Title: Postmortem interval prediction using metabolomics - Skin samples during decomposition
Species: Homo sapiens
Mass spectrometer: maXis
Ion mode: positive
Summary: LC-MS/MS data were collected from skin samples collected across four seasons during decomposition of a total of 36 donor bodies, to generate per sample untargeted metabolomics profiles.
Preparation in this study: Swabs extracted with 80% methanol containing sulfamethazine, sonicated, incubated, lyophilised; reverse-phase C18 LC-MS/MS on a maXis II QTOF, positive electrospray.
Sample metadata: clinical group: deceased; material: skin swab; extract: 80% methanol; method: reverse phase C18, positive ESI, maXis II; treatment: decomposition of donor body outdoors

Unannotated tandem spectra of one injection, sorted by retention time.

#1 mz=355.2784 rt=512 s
116.1098 13
263.2337 14
280.2195 11
352.3469 13
353.2328 11
353.2799 13
353.3107 15
353.3466 21
353.3741 10
355.2824 100

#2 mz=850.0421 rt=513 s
175.1192 20
178.0880 20
191.1421 18
194.1543 25
675.9803 23
808.0134 100
809.0211 28
847.5060 26
847.5939 43
850.0334 30

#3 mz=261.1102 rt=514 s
260.1096 12
261.0370 20
261.1100 100
261.2091 13

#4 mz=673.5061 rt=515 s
261.1012 4
303.2083 8
346.2649 4
353.2770 7
356.3000 4
375.2565 9
378.2693 5
406.0735 4
671.4947 20
673.4971 100

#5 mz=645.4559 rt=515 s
167.0796 49
291.1900 44
365.1308 40
365.2817 38
389.2334 59
507.3728 59
625.4840 51
629.4655 59
643.4252 100
643.4979 86

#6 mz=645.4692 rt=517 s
94.0196 34
97.1030 33
277.1998 37
293.2341 43
313.2687 46
333.1946 45
351.2213 43
642.4720 33
643.4512 100
643.4985 63

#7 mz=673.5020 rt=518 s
177.1219 2
303.2272 5
319.2222 4
320.2274 2
332.2588 2
337.2087 2
375.2421 4
670.4647 3
671.4932 14
673.4983 100

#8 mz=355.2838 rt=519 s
149.1364 15
163.1497 13
262.2169 12
263.0775 13
277.1283 11
277.2273 12
331.8091 4
353.2462 12
353.3275 30
355.2806 100

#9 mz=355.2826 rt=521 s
127.1065 100
315.3016 85
335.2722 75
353.1039 40
353.1454 69
353.3451 70

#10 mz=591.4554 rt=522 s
165.1234 15
207.1317 15
209.1633 13
267.1426 16
279.2296 17
293.2175 24
297.2439 18
589.4351 23
589.4805 12
591.4556 100

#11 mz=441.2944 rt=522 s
109.0976 97
156.1406 92
174.0655 80
179.1103 100
183.1760 70
199.1464 71
229.1961 77
289.1136 62
337.3076 91
374.0568 61

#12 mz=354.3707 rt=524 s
100.0547 3
158.1597 3
163.1278 3
284.2414 2
284.2875 16
285.2897 3
301.8738 2
331.9237 2
352.3402 3
354.3688 100

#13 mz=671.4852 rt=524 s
249.1010 24
297.2335 26
319.2271 43
346.2804 36
375.2336 23
392.2766 100
393.2717 24
511.3966 32
669.4290 35
669.4665 38

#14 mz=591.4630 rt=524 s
165.0838 40
175.0992 33
207.0983 39
293.1973 61
310.3082 53
321.2735 38
588.4608 36
589.3994 47
589.4406 64
591.4612 100

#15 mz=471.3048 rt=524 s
188.1157 63
210.1508 96
249.0528 82
295.2162 80
355.2394 98
413.3777 55
424.3480 100
427.3492 51
451.3357 100
468.3751 53

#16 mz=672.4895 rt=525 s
87.0421 21
208.1355 24
220.1326 26
313.2353 21
377.2706 25
392.2763 41
393.2897 29
670.4868 34
670.5200 40
672.4820 100

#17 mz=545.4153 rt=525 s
137.1329 3
247.2182 4
265.2213 3
267.1557 3
291.1901 18
302.2276 3
308.2143 3
387.2038 3
543.4402 3
545.4188 100

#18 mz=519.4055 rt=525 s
125.0552 9
141.0734 10
184.1659 10
237.1884 27
263.1606 12
291.2082 9
319.2311 16
517.3787 13
517.4299 14
519.4008 100

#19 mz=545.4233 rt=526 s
272.2081 11
276.1931 17
290.2059 10
291.1842 15
292.1960 10
309.2024 9
355.2221 9
542.3917 9
543.4915 10
545.4218 100

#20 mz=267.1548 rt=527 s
99.0837 14
191.1842 20
224.0593 10
249.2228 3
265.1360 11
267.1574 100

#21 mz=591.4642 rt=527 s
207.1348 56
209.1489 80
279.2356 61
309.2342 66
337.2774 83
588.3905 52
588.4656 59
589.4146 51
589.4566 100
589.4916 91

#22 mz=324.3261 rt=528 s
109.1048 11
168.1673 16
169.1197 11
182.1755 15
199.1413 11
211.0835 8
212.2018 10
250.2201 10
307.1932 9
324.3251 100

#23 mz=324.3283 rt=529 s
182.1898 33
198.1271 9
225.2430 9
271.9524 6
306.1966 11
306.2566 14
306.3024 12
307.3055 17
309.0863 5
324.3237 100

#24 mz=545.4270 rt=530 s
169.0874 30
249.1510 20
262.2177 19
263.1589 27
265.2057 19
265.2360 30
267.1579 48
303.9041 19
447.3817 34
545.4233 100

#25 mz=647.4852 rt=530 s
291.1932 8
337.1094 24
339.2841 13
366.2303 10
629.4687 22
631.5040 8
644.4758 13
645.4650 28
645.5375 16
647.4814 100

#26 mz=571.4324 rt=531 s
209.1488 31
291.1941 100
293.2184 32
296.2064 37
309.2165 46
383.3283 73
384.3347 39
411.3620 35
569.4554 77
569.4891 46

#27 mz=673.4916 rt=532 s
208.2050 6
271.1814 6
321.2674 14
337.1689 6
338.2731 11
374.2819 6
375.2521 8
475.3232 7
671.4818 48
673.4935 100

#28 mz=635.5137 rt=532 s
245.2278 48
279.2271 38
339.2912 95
355.2831 34
475.3761 47
617.5126 100
618.5142 42
632.4866 41
633.4795 68
633.5214 33

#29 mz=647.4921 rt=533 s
279.2168 38
337.0809 77
337.1097 100
339.2878 57
353.2739 45
365.2338 38
409.2347 38
631.5023 59
644.5201 46
645.4744 81

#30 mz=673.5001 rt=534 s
263.2509 24
309.2017 24
335.2184 32
357.2789 26
380.3324 24
394.2949 23
636.5247 24
670.4698 56
671.4132 33
671.4726 100

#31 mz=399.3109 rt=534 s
213.1481 7
227.1692 5
231.1402 7
257.2331 6
309.3014 9
397.3280 7
399.3057 100

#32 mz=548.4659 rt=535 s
99.0697 10
236.2023 10
265.2146 9
274.2084 11
283.2361 11
350.2457 9
530.4656 10
545.4061 10
546.4356 20
548.4608 100

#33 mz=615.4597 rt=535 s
168.1596 8
226.0567 7
265.1810 7
276.2615 7
321.2353 17
333.2027 12
335.2259 8
613.4408 15
613.4886 10
615.4686 100

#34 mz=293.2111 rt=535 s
141.1177 24
161.0269 14
163.1154 17
163.1255 23
187.0613 19
205.1621 22
219.1355 27
249.1435 28
276.1705 17
293.2071 100

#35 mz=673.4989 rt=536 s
335.1906 6
335.2213 7
339.2813 6
391.2310 4
416.3358 4
485.3902 4
655.5234 4
671.4940 8
671.5359 7
673.4965 100

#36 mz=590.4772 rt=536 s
148.1076 11
173.1186 14
190.1309 18
192.1329 23
293.2019 15
297.2384 13
308.2159 12
573.4586 11
574.5170 13
590.4743 100

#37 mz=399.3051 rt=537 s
143.1392 85
155.1136 61
163.0694 74
167.1295 45
231.0751 59
257.2570 56
340.3623 61
397.1526 100
397.3357 18

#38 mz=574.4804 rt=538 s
95.0827 5
208.1356 3
248.2016 3
290.2141 5
292.2426 4
293.2114 4
556.4783 6
571.4301 8
572.4554 5
574.4818 100

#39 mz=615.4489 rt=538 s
153.1280 6
179.1467 7
262.1920 6
333.1666 8
337.2674 6
407.1622 6
567.3910 7
613.4257 6
613.4492 6
615.4523 100

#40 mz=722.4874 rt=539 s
383.1359 30
439.1986 44
495.1980 22
495.2685 53
551.3384 55
607.3826 41
608.3926 23
663.4450 100
664.4618 51
685.4291 82

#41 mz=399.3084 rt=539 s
97.0985 16
167.1468 24
273.2567 12
323.1703 12
338.3498 16
377.2338 18
379.2375 17
380.3135 16
397.3405 12
399.3117 100

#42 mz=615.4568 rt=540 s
204.1412 12
275.1989 12
333.2065 15
337.2768 20
426.3694 13
426.4008 13
598.4822 50
599.4725 14
613.4380 24
615.4554 100

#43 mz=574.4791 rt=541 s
217.1234 43
235.1461 40
293.2039 82
294.2263 37
304.2269 40
317.2128 82
319.2156 100
571.4364 75
572.4030 36
572.4514 47

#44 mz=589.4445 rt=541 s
95.0858 41
211.1245 56
259.2020 79
306.1992 41
324.2289 42
333.2052 100
334.2040 56
339.2029 42
365.1260 50
586.4674 46

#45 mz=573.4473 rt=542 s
239.2320 4
290.2113 4
293.1823 5
296.2541 4
317.2146 10
319.2379 11
556.4677 4
571.3459 6
571.4239 30
573.4517 100

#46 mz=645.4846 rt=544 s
95.0538 14
321.1783 10
339.2976 11
355.2718 13
365.2571 11
387.2673 13
433.2917 12
515.4073 11
643.4924 20
645.4756 100

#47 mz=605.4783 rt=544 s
214.1696 52
247.1855 50
310.2373 67
311.2376 47
347.2838 48
587.3937 46
602.5145 62
602.5643 52
603.4356 76
603.5124 100

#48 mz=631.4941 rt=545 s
164.1413 37
166.1246 35
177.1321 34
275.1960 59
330.2120 35
351.2558 33
491.3568 35
628.4639 40
629.4307 33
629.4869 100

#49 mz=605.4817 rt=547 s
161.1309 64
217.1476 65
250.1847 83
260.2377 73
267.2622 64
320.2193 63
353.1609 61
602.4973 88
603.4137 63
603.4810 100

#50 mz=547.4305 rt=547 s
121.0384 7
235.2103 9
251.1948 6
263.1866 5
269.1956 8
283.2029 5
291.1865 21
319.2130 10
530.4454 12
547.4247 100

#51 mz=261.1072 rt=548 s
260.1949 5
260.9893 6
261.0600 6
261.1114 100
261.2573 11

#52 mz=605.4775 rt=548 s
251.2327 26
275.1725 30
275.2082 29
321.2324 25
590.4504 24
601.3328 22
602.4813 35
603.4170 100
603.4796 52
603.5526 31

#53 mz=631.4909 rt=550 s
117.0814 6
245.2188 4
247.2099 6
290.2169 4
311.2484 5
321.2420 6
395.2369 4
629.3154 4
629.4741 31
631.4873 100

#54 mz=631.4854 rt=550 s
186.1353 6
334.2491 5
337.1033 5
337.2887 5
349.2209 6
594.4525 5
595.5344 5
613.5132 5
629.4769 25
631.4921 100

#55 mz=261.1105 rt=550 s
260.2266 26
260.9073 5
261.0618 35
261.1143 100

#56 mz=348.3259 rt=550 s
139.1164 9
166.1077 5
177.0006 5
179.1052 9
227.1828 6
243.1980 7
250.2203 8
322.3105 10
333.3058 5
348.3266 100

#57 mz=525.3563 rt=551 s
107.0895 71
153.0891 75
167.1379 54
171.0998 86
195.1015 82
215.1299 75
253.2296 100
269.2035 67
337.0803 58
523.4719 58

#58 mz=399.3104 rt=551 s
155.0955 4
251.1786 14
397.3807 9
399.3097 100

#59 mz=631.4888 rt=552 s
183.1334 3
236.1735 3
279.2126 2
337.1057 2
337.2661 4
339.2755 3
628.5168 3
629.3342 3
629.4678 17
631.4877 100

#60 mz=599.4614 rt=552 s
135.1242 7
194.1639 7
241.1435 6
317.1820 7
317.2157 9
319.2184 33
365.1264 8
580.5106 7
597.4827 13
599.4558 100
